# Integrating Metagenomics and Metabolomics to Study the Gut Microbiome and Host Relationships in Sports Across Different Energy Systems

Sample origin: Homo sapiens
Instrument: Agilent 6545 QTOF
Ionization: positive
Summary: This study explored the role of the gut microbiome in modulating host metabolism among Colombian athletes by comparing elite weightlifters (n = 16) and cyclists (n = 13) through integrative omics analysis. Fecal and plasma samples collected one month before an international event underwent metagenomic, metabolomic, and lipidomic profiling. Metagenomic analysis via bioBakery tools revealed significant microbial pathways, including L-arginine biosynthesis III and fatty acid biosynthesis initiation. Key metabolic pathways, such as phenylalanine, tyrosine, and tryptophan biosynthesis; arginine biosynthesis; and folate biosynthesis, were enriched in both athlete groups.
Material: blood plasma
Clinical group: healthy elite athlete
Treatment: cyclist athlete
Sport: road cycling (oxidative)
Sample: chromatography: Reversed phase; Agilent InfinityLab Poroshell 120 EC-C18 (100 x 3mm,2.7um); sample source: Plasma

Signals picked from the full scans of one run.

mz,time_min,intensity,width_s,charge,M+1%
601.482,13.44,1.5e3,8,-,-
121.039,13.44,1.3e3,17,-,-
295.227,13.44,1.2e3,8,-,-
480.426,13.44,1.2e3,14,-,-
855.585,13.44,1.2e3,23,-,-
444.406,13.44,1.2e3,4,-,-
824.559,13.45,2.3e3,46,1,45
745.624,13.45,1.4e3,6,-,-
886.499,13.45,1.2e3,15,-,-
468.442,13.47,4.3e3,6,1,38
346.009,13.47,2.3e3,8,-,-
921.457,13.47,1.6e3,42,-,-
122.054,13.47,1.5e3,30,-,-
117.935,13.47,1.4e3,24,-,-
707.542,13.47,1.4e3,50,-,-
295.173,13.47,1.2e3,6,-,-
503.335,13.49,4.5e3,5,1,40
890.527,13.49,1.3e3,46,-,-
177.127,13.49,1.3e3,4,-,-
224.128,13.50,3.8e3,49,-,-
809.645,13.50,3.3e3,15,-,-
149.096,13.50,2.5e3,8,-,-
97.065,13.50,2.3e3,11,-,-
481.355,13.50,2.2e3,5,-,-
167.107,13.50,2.1e3,5,-,-
736.520,13.50,1.7e3,28,-,-
546.450,13.50,1.5e3,8,-,-
245.176,13.50,1.5e3,4,-,-
165.054,13.50,1.2e3,36,-,-
572.369,13.52,5.9e3,5,1,37
688.521,13.52,4.2e3,5,1,34
157.122,13.52,3.8e3,5,-,-
97.102,13.52,2.3e3,9,-,-
355.071,13.52,1.8e3,7,-,-
101.060,13.52,1.5e3,24,-,-
716.521,13.52,1.3e3,25,-,-
551.464,13.52,1.3e3,8,-,-
112.099,13.52,1.2e3,10,-,-
507.367,13.54,3.2e3,6,-,-
467.372,13.54,3.1e3,5,-,-
